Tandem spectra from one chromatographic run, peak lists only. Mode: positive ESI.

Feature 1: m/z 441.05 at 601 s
176.153 (10), 178.187 (8), 220.067 (31), 248.238 (5), 263.256 (7), 276.127 (7), 334.194 (18), 335.179 (8), 377.041 (5), 378.144 (67), 379.104 (26), 380.211 (20), 381.073 (5), 394.121 (9), 395.141 (9), 396.105 (22), 397.216 (13), 398.155 (5), 404.006 (5), 405.073 (15), 409.135 (8), 410.184 (41), 411.139 (10), 412.314 (14), 422.212 (100), 423.131 (96), 424.147 (17), 431.798 (8)

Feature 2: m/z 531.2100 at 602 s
321.104 (25), 322.092 (51), 323.125 (11), 338.074 (41), 339.047 (77), 340.098 (16), 467.083 (8), 468.220 (2), 469.209 (3), 484.177 (14), 485.145 (56), 486.155 (19), 487.151 (2), 494.962 (6), 496.101 (8), 501.215 (5), 502.163 (100), 503.178 (29), 512.112 (14), 513.119 (91), 514.058 (27)

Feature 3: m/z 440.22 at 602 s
176.037 (9), 178.076 (9), 220.138 (33), 221.162 (4), 248.177 (5), 260.194 (5), 262.205 (4), 263.231 (7), 276.120 (4), 288.192 (3), 306.187 (3), 334.121 (22), 335.213 (5), 342.188 (5), 366.276 (3), 378.210 (100), 379.124 (22), 392.316 (3), 394.083 (4), 395.223 (4), 396.160 (12), 404.205 (6), 405.136 (3), 410.233 (53), 411.224 (11), 421.247 (10), 422.208 (64), 423.102 (14)

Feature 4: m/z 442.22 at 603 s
176.041 (12), 178.094 (9), 220.124 (31), 221.010 (10), 262.114 (10), 263.151 (8), 276.178 (8), 334.164 (25), 335.220 (15), 350.155 (5), 362.194 (4), 378.093 (6), 379.149 (28), 380.177 (90), 381.132 (23), 396.065 (7), 397.109 (10), 398.121 (19), 406.072 (15), 407.146 (13), 410.225 (6), 411.199 (11), 412.232 (58), 413.264 (15), 423.254 (15), 424.153 (100), 425.106 (32), 432.773 (4)

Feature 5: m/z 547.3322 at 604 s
176.978 (15), 220.950 (4), 265.110 (11), 353.143 (4), 384.443 (4), 390.179 (6), 402.218 (27), 415.327 (5), 420.282 (43), 459.206 (9), 483.257 (6), 485.249 (10), 486.268 (5), 492.772 (7), 501.096 (9), 502.200 (5), 503.157 (30), 504.067 (5), 511.073 (23), 512.201 (7), 515.070 (5), 519.255 (7), 525.221 (4), 528.394 (9), 529.148 (100), 530.131 (48), 537.871 (9), 538.682 (10)

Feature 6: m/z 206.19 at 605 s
121.027 (5), 123.133 (2), 133.024 (2), 134.909 (4), 138.009 (5), 146.972 (4), 148.194 (2), 150.059 (13), 160.028 (3), 162.198 (2), 163.174 (6), 164.040 (61), 176.217 (11), 176.992 (4), 177.983 (13), 188.030 (57), 189.139 (8), 190.225 (3), 191.145 (100)

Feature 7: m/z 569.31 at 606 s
423.117 (1), 492.220 (1), 507.296 (1), 523.251 (1), 524.204 (1), 525.198 (2), 526.257 (1), 532.419 (1), 533.141 (2), 534.047 (1), 537.096 (1), 550.380 (4), 551.200 (14), 552.155 (4), 560.506 (1), 569.307 (100)

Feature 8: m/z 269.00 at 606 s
94.998 (5), 122.979 (10), 140.982 (100), 180.166 (16), 181.103 (5), 193.105 (3), 209.169 (2), 210.216 (3), 212.983 (2), 220.997 (2), 222.104 (3), 223.081 (4), 224.071 (2), 225.065 (6), 227.006 (2), 231.807 (2), 233.113 (5), 241.150 (3), 250.138 (18), 251.054 (43), 251.985 (4)

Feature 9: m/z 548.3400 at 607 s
177.063 (16), 178.149 (4), 265.101 (9), 309.043 (15), 310.073 (5), 327.197 (5), 352.928 (12), 354.204 (5), 397.163 (6), 402.322 (9), 415.309 (5), 420.277 (9), 442.260 (5), 459.198 (7), 485.181 (5), 486.344 (7), 487.330 (7), 502.153 (8), 503.210 (22), 504.182 (20), 505.205 (9), 512.179 (20), 513.122 (7), 516.294 (5), 520.992 (5), 529.162 (8), 530.140 (100), 531.059 (53)

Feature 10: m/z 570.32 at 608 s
386.160 (4), 441.923 (5), 480.974 (5), 482.123 (4), 490.189 (4), 508.377 (7), 509.283 (7), 516.019 (5), 517.091 (5), 524.134 (4), 525.189 (7), 526.322 (18), 527.110 (6), 534.229 (13), 535.048 (10), 538.461 (10), 551.348 (9), 552.180 (100), 553.092 (25), 560.999 (4), 561.983 (4)

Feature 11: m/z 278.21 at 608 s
147.041 (5), 153.111 (3), 174.119 (8), 183.154 (3), 186.095 (2), 187.165 (4), 190.989 (2), 201.064 (8), 203.230 (3), 205.163 (3), 206.249 (4), 208.149 (2), 215.077 (8), 217.112 (3), 218.118 (7), 225.242 (4), 232.065 (10), 233.092 (5), 234.059 (7), 235.246 (3), 235.932 (5), 242.999 (9), 246.124 (2), 249.178 (7), 250.028 (6), 260.039 (100), 261.035 (24), 268.820 (3)

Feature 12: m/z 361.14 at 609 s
177.933 (6), 202.149 (4), 246.280 (4), 255.215 (4), 258.226 (4), 271.058 (4), 273.143 (6), 274.074 (7), 275.317 (4), 276.219 (4), 283.159 (10), 290.247 (4), 297.045 (9), 298.289 (4), 299.130 (4), 300.233 (3), 301.210 (8), 315.104 (24), 316.151 (14), 317.119 (13), 318.175 (6), 324.045 (4), 325.067 (13), 330.963 (4), 333.054 (34), 342.149 (38), 343.080 (100), 344.108 (17)

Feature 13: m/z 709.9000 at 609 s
311.074 (6), 341.220 (5), 423.449 (4), 535.304 (6), 536.110 (6), 545.322 (4), 581.192 (9), 591.355 (6), 630.157 (4), 646.300 (4), 647.043 (7), 648.326 (10), 656.135 (7), 660.169 (4), 662.765 (5), 663.399 (5), 665.239 (16), 666.181 (18), 673.111 (13), 673.866 (11), 674.397 (8), 678.269 (7), 690.040 (6), 690.686 (7), 691.238 (100), 692.132 (79), 692.901 (14), 700.913 (5)

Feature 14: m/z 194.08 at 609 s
95.897 (2), 131.095 (2), 133.950 (6), 135.117 (5), 135.986 (3), 136.888 (3), 138.025 (9), 148.055 (13), 150.128 (5), 151.036 (8), 152.046 (22), 152.940 (21), 161.999 (4), 163.205 (4), 164.004 (2), 166.051 (26), 173.061 (2), 173.922 (3), 175.066 (3), 176.025 (100), 177.134 (10)

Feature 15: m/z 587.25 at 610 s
414.926 (3), 473.292 (3), 485.237 (5), 486.090 (4), 489.283 (3), 493.018 (4), 503.001 (3), 523.326 (3), 524.353 (5), 524.924 (5), 525.454 (5), 527.049 (6), 532.327 (5), 533.049 (5), 537.526 (3), 541.161 (5), 542.119 (9), 543.160 (19), 544.016 (12), 551.111 (23), 552.187 (13), 555.324 (6), 567.545 (4), 568.267 (35), 569.143 (100), 570.143 (42), 577.714 (9), 578.317 (5)

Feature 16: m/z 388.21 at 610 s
130.939 (5), 143.086 (6), 155.041 (5), 156.935 (5), 159.009 (17), 162.027 (5), 181.100 (9), 183.108 (11), 190.040 (28), 192.052 (5), 197.150 (6), 207.007 (7), 242.204 (7), 258.095 (38), 271.114 (43), 289.066 (5), 308.163 (5), 324.148 (7), 334.186 (5), 342.244 (25), 344.127 (100), 346.192 (12), 352.170 (13), 353.031 (5), 356.169 (6), 360.238 (23), 370.150 (79), 371.065 (13)

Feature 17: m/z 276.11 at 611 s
161.070 (4), 174.078 (3), 175.013 (2), 176.078 (3), 188.196 (3), 189.120 (7), 202.149 (3), 203.022 (2), 204.218 (3), 205.973 (3), 216.057 (5), 217.146 (3), 218.149 (4), 220.228 (5), 230.128 (15), 230.936 (3), 232.091 (16), 233.223 (3), 234.073 (15), 244.176 (3), 245.156 (4), 246.142 (7), 246.941 (3), 248.203 (6), 257.030 (9), 258.103 (100), 259.028 (18), 266.718 (4)

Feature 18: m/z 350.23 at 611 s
124.997 (4), 152.050 (3), 172.162 (7), 233.295 (3), 248.116 (3), 250.210 (2), 260.128 (3), 278.331 (2), 280.148 (2), 286.204 (4), 288.158 (11), 289.169 (3), 290.117 (4), 290.976 (3), 304.062 (21), 305.084 (18), 306.136 (17), 307.937 (3), 314.115 (11), 315.104 (9), 318.040 (5), 322.164 (3), 322.989 (5), 331.166 (8), 332.100 (100), 333.062 (32), 334.208 (4), 341.708 (5)

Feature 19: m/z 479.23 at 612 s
321.118 (36), 338.056 (100), 416.333 (4), 418.239 (3), 433.108 (6), 434.178 (17), 435.281 (4), 443.176 (5), 444.086 (2), 445.329 (3), 451.231 (64), 460.241 (14), 461.178 (26), 462.193 (36), 469.374 (2), 469.948 (2)

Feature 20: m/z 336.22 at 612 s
194.173 (3), 220.093 (2), 236.174 (25), 255.057 (2), 256.239 (3), 258.136 (2), 260.297 (4), 272.154 (4), 274.265 (7), 275.023 (4), 276.184 (84), 277.137 (6), 282.196 (2), 289.288 (2), 290.108 (12), 291.085 (4), 292.071 (11), 293.098 (5), 294.000 (2), 295.067 (3), 300.001 (10), 301.240 (5), 304.046 (6), 306.858 (2), 308.110 (8), 318.109 (100), 319.021 (15), 327.806 (5)

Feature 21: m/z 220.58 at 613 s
123.154 (4), 131.175 (3), 136.164 (5), 137.077 (2), 149.919 (2), 161.044 (12), 162.039 (4), 163.107 (7), 165.098 (6), 173.951 (8), 175.080 (6), 176.072 (15), 176.979 (19), 178.114 (19), 179.026 (6), 187.958 (3), 189.831 (6), 190.991 (4), 192.145 (12), 192.993 (18), 201.991 (100), 203.011 (99), 204.025 (13), 205.061 (3)

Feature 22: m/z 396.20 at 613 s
179.001 (2), 224.021 (4), 250.232 (3), 290.267 (4), 293.127 (2), 322.210 (4), 332.308 (3), 334.311 (3), 336.153 (5), 342.024 (3), 346.180 (2), 350.213 (12), 352.245 (9), 353.202 (4), 354.167 (2), 360.272 (13), 361.042 (4), 364.112 (6), 368.154 (4), 377.357 (8), 378.159 (100), 379.123 (15), 387.248 (3)

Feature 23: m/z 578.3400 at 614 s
265.218 (2), 278.978 (2), 309.158 (2), 397.145 (3), 407.103 (2), 408.192 (2), 439.713 (3), 455.297 (5), 471.347 (2), 498.308 (3), 499.217 (4), 506.338 (3), 516.340 (2), 517.197 (7), 518.452 (2), 533.234 (4), 534.184 (13), 535.375 (4), 541.489 (2), 542.278 (9), 543.000 (9), 546.169 (4), 559.330 (4), 560.155 (74), 561.162 (100), 568.844 (5), 570.044 (2)

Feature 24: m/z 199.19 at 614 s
69.034 (5), 71.917 (4), 80.965 (4), 82.989 (6), 97.097 (10), 97.947 (8), 98.960 (3), 100.049 (8), 101.087 (3), 101.898 (3), 107.100 (4), 108.092 (6), 110.877 (6), 115.097 (5), 121.000 (6), 127.902 (3), 134.963 (4), 138.997 (4), 152.973 (14), 157.028 (11), 157.891 (45), 163.058 (14), 164.150 (4), 167.089 (8), 170.930 (21), 181.040 (100), 182.185 (8), 190.820 (3)

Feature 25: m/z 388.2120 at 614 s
162.084 (3), 243.120 (3), 259.282 (3), 261.126 (13), 271.133 (3), 272.309 (4), 301.238 (5), 312.008 (3), 315.374 (3), 317.083 (3), 325.327 (4), 327.166 (4), 329.142 (7), 330.236 (3), 331.248 (3), 335.240 (2), 343.167 (12), 344.057 (10), 345.186 (21), 346.208 (7), 347.246 (4), 353.141 (12), 354.245 (3), 357.284 (4), 368.264 (3), 370.459 (4), 371.139 (100), 372.123 (19)

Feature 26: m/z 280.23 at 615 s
108.997 (4), 130.072 (100), 150.973 (42), 166.013 (2), 220.062 (3), 234.089 (11), 235.116 (3), 252.118 (3), 262.094 (38), 263.015 (6), 271.264 (2)

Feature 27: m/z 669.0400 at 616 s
265.128 (5), 357.852 (4), 426.138 (9), 505.015 (4), 518.085 (5), 526.854 (5), 535.288 (6), 549.322 (4), 551.310 (8), 565.216 (5), 592.209 (5), 596.882 (12), 606.327 (10), 607.276 (9), 615.087 (63), 616.079 (13), 624.335 (22), 625.347 (27), 632.147 (16), 633.099 (29), 636.481 (4), 637.222 (6), 646.567 (6), 650.276 (64), 651.122 (100), 652.252 (12), 659.163 (4), 659.856 (5)

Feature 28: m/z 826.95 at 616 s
419.187 (6), 439.080 (6), 475.651 (6), 485.908 (5), 527.307 (3), 533.098 (7), 581.062 (8), 598.919 (4), 670.476 (8), 673.975 (4), 699.293 (5), 703.531 (3), 721.334 (4), 728.191 (5), 737.212 (4), 746.256 (8), 764.305 (9), 765.466 (11), 773.098 (7), 781.211 (8), 782.219 (18), 787.925 (3), 790.078 (25), 791.266 (9), 794.328 (4), 804.059 (9), 808.212 (100), 809.273 (64)

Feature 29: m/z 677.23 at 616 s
440.226 (5), 460.004 (4), 536.244 (4), 558.410 (4), 578.716 (4), 589.092 (7), 596.668 (5), 597.359 (5), 601.154 (6), 605.234 (7), 609.107 (4), 615.218 (18), 616.018 (4), 618.353 (7), 623.331 (8), 630.284 (5), 630.922 (4), 631.425 (14), 632.339 (19), 633.337 (30), 640.229 (7), 641.417 (11), 645.296 (10), 647.028 (8), 658.358 (65), 659.160 (100), 660.064 (14), 668.270 (7)

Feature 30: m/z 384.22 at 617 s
324.159 (4), 338.213 (5), 339.219 (3), 340.213 (4), 348.106 (4), 349.128 (17), 366.265 (51), 367.075 (100)

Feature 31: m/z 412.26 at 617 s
173.029 (16), 233.183 (3), 239.169 (11), 261.217 (4), 303.255 (2), 328.055 (2), 339.253 (3), 340.094 (5), 348.185 (3), 349.119 (100), 350.007 (5), 351.276 (3), 352.071 (4), 358.897 (3), 366.070 (13), 367.061 (73), 368.276 (12), 369.175 (4), 376.050 (12), 377.155 (6), 380.133 (5), 384.142 (4), 394.161 (76), 395.025 (35), 402.967 (4)

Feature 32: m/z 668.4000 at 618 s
250.112 (3), 264.250 (4), 407.893 (4), 470.119 (3), 483.267 (4), 533.114 (6), 540.275 (2), 550.955 (4), 558.431 (3), 568.307 (4), 578.175 (3), 596.314 (10), 607.232 (3), 614.410 (7), 615.081 (18), 622.313 (4), 624.259 (16), 625.309 (5), 632.138 (24), 633.105 (15), 639.703 (4), 640.988 (2), 649.425 (9), 650.270 (100), 651.152 (25), 654.044 (2), 658.688 (9), 659.482 (3)

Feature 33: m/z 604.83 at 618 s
439.318 (3), 476.199 (2), 505.108 (3), 516.273 (4), 524.030 (6), 525.098 (4), 531.977 (2), 533.246 (2), 540.932 (3), 542.264 (5), 543.368 (4), 544.348 (3), 551.085 (5), 557.829 (3), 558.342 (2), 559.344 (5), 560.150 (12), 561.180 (14), 568.053 (7), 569.174 (11), 572.377 (3), 573.577 (4), 576.151 (5), 583.322 (7), 586.199 (100), 587.249 (69), 588.247 (5), 595.937 (4)

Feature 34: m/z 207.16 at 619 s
73.019 (10), 111.091 (2), 116.835 (23), 121.087 (4), 122.843 (3), 130.968 (46), 133.062 (3), 134.862 (4), 136.954 (6), 147.107 (4), 148.065 (4), 148.933 (8), 150.986 (9), 161.020 (18), 162.211 (2), 163.035 (6), 165.155 (22), 174.977 (15), 176.032 (2), 179.039 (13), 189.024 (100), 190.042 (11), 192.059 (4), 192.947 (2)

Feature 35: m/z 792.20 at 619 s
430.314 (3), 465.235 (3), 482.984 (4), 524.238 (6), 585.347 (6), 605.134 (7), 605.935 (4), 631.110 (9), 675.948 (7), 682.153 (5), 694.218 (7), 702.002 (3), 723.328 (3), 729.195 (8), 733.260 (5), 738.389 (5), 746.359 (7), 747.291 (22), 748.158 (30), 756.118 (15), 763.297 (3), 769.375 (10), 773.327 (24), 774.170 (100), 774.962 (6), 775.554 (6), 782.767 (8), 783.663 (11)

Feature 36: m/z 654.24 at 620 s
424.376 (3), 427.035 (4), 482.113 (4), 487.177 (3), 522.233 (3), 522.989 (3), 565.205 (3), 572.335 (5), 580.244 (5), 580.908 (4), 582.211 (3), 583.131 (3), 591.423 (5), 592.218 (9), 600.213 (4), 609.079 (5), 610.305 (29), 617.200 (7), 618.122 (19), 619.074 (4), 620.467 (3), 622.349 (7), 623.590 (3), 635.344 (21), 636.234 (100), 637.183 (17), 645.153 (5), 645.705 (5)

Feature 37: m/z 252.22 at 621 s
189.010 (2), 190.171 (2), 192.194 (6), 207.078 (100), 208.170 (7), 210.060 (5), 216.220 (3), 217.076 (3), 220.132 (2), 224.151 (4), 234.056 (59), 235.079 (11)

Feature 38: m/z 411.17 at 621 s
266.149 (5), 272.341 (4), 279.224 (4), 280.161 (5), 281.759 (3), 293.200 (3), 298.982 (3), 308.185 (3), 329.186 (4), 334.101 (4), 337.173 (3), 348.193 (3), 348.921 (5), 350.313 (6), 351.068 (9), 357.233 (4), 365.156 (29), 366.210 (8), 367.105 (18), 368.075 (7), 374.287 (4), 375.006 (17), 379.205 (3), 383.148 (5), 392.279 (29), 393.146 (100), 394.144 (25), 401.813 (7)

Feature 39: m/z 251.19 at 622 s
111.082 (2), 115.073 (3), 116.958 (31), 123.015 (2), 134.982 (3), 139.955 (2), 144.950 (3), 172.922 (2), 174.927 (28), 177.055 (6), 188.921 (2), 191.056 (5), 192.995 (10), 195.073 (3), 205.117 (16), 206.091 (4), 207.143 (9), 208.063 (2), 208.925 (5), 215.224 (4), 221.008 (2), 223.116 (3), 232.134 (4), 233.044 (100), 234.100 (13)

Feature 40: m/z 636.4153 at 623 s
221.168 (5), 265.044 (4), 283.018 (2), 309.171 (4), 353.088 (2), 397.157 (3), 441.131 (3), 485.104 (3), 503.082 (4), 506.258 (2), 547.405 (3), 556.047 (3), 573.214 (5), 574.361 (2), 575.401 (4), 582.305 (2), 583.038 (3), 591.203 (100), 592.014 (7), 600.021 (8), 601.087 (4), 604.873 (2), 618.134 (41), 619.049 (19), 626.808 (2)

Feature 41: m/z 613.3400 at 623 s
337.387 (1), 375.243 (1), 384.933 (1), 395.189 (1), 444.831 (1), 531.395 (1), 533.126 (1), 534.127 (1), 548.837 (1), 551.116 (3), 556.215 (1), 563.102 (1), 567.125 (1), 568.271 (1), 569.361 (3), 570.119 (1), 577.148 (2), 578.215 (1), 581.236 (2), 582.231 (1), 594.290 (1), 595.247 (17), 596.246 (4), 603.818 (1), 604.676 (1), 613.347 (100)

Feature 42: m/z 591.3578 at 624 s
175.066 (7), 177.038 (19), 221.147 (22), 239.244 (6), 265.013 (16), 309.116 (19), 327.170 (6), 353.089 (18), 371.170 (5), 397.218 (10), 441.324 (5), 459.163 (12), 482.081 (4), 503.181 (25), 517.328 (4), 527.270 (4), 529.214 (16), 531.163 (7), 537.080 (7), 545.272 (13), 546.278 (5), 547.190 (56), 548.326 (9), 555.117 (20), 559.410 (9), 572.349 (23), 573.155 (100), 574.316 (27)

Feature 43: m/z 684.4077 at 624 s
227.177 (14), 344.258 (2), 454.266 (13), 534.390 (2), 553.203 (4), 570.216 (36), 622.141 (2), 640.379 (11), 648.403 (4), 649.320 (3), 662.153 (2), 666.278 (100), 667.141 (11)

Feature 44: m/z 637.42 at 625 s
265.220 (6), 309.022 (5), 310.017 (5), 352.949 (3), 354.013 (4), 466.280 (4), 486.207 (6), 497.202 (4), 503.234 (4), 521.349 (4), 522.060 (4), 535.341 (3), 548.128 (10), 549.661 (5), 557.095 (5), 563.704 (4), 575.393 (13), 582.903 (4), 591.236 (71), 592.209 (100), 593.352 (21), 594.246 (11), 601.247 (17), 618.416 (6), 619.119 (83), 620.222 (39), 625.322 (3), 628.163 (9)

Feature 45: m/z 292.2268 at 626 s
123.987 (2), 166.094 (100), 246.214 (4), 248.110 (4), 274.098 (20), 275.025 (4)

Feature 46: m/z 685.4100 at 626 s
227.155 (18), 228.094 (4), 323.149 (4), 344.265 (2), 454.241 (16), 455.358 (7), 488.420 (2), 543.459 (2), 553.192 (8), 554.233 (3), 570.195 (67), 570.872 (5), 571.399 (26), 639.529 (2), 640.408 (7), 641.307 (8), 642.202 (3), 649.109 (13), 650.119 (4), 653.208 (4), 662.857 (2), 665.813 (3), 666.390 (100), 667.322 (87), 668.283 (9)

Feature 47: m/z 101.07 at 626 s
58.940 (37), 59.886 (100), 73.033 (3), 83.010 (15)

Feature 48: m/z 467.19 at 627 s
335.169 (9), 352.103 (28), 404.090 (10), 417.039 (6), 420.281 (2), 421.094 (6), 422.176 (22), 423.137 (4), 430.126 (3), 431.169 (6), 432.189 (9), 435.066 (2), 439.248 (2), 448.289 (16), 449.110 (100), 450.137 (18)

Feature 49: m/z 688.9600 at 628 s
374.096 (4), 497.371 (5), 525.233 (6), 533.523 (5), 569.383 (4), 609.156 (6), 613.267 (4), 616.989 (5), 627.201 (6), 635.260 (6), 636.204 (5), 642.120 (9), 642.897 (6), 644.146 (23), 645.213 (14), 646.331 (4), 651.874 (7), 652.423 (10), 653.280 (15), 656.250 (6), 657.326 (6), 661.282 (5), 666.820 (6), 669.420 (6), 670.185 (91), 671.200 (100), 672.238 (5), 679.754 (6)

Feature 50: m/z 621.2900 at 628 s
245.246 (6), 259.285 (8), 301.234 (3), 303.216 (5), 304.086 (12), 305.239 (4), 318.124 (4), 319.114 (3), 426.206 (31), 464.115 (4), 500.171 (17), 515.162 (3), 548.161 (3), 549.048 (4), 559.332 (13), 560.241 (8), 567.269 (5), 570.884 (3), 575.289 (4), 577.306 (9), 578.412 (7), 584.619 (3), 585.274 (16), 586.288 (8), 599.481 (5), 602.319 (3), 603.171 (100), 604.176 (38)

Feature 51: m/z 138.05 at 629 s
55.964 (6), 58.039 (5), 67.090 (15), 68.945 (7), 69.995 (8), 83.951 (9), 95.000 (2), 96.933 (37), 109.882 (48), 111.103 (7), 119.920 (100), 123.167 (3), 125.957 (4), 128.997 (14)

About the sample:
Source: Spheciospongia vesparium
MS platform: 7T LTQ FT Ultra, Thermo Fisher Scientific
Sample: material: seawater dissolved organic matter extract; setting: near-shore hard bottom reef; treatment: exhalent seawater; method: reverse phase LC, positive ESI, FT-ICR
Data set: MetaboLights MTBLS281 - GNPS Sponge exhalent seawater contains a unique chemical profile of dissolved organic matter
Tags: Coral reef sea water
Accession: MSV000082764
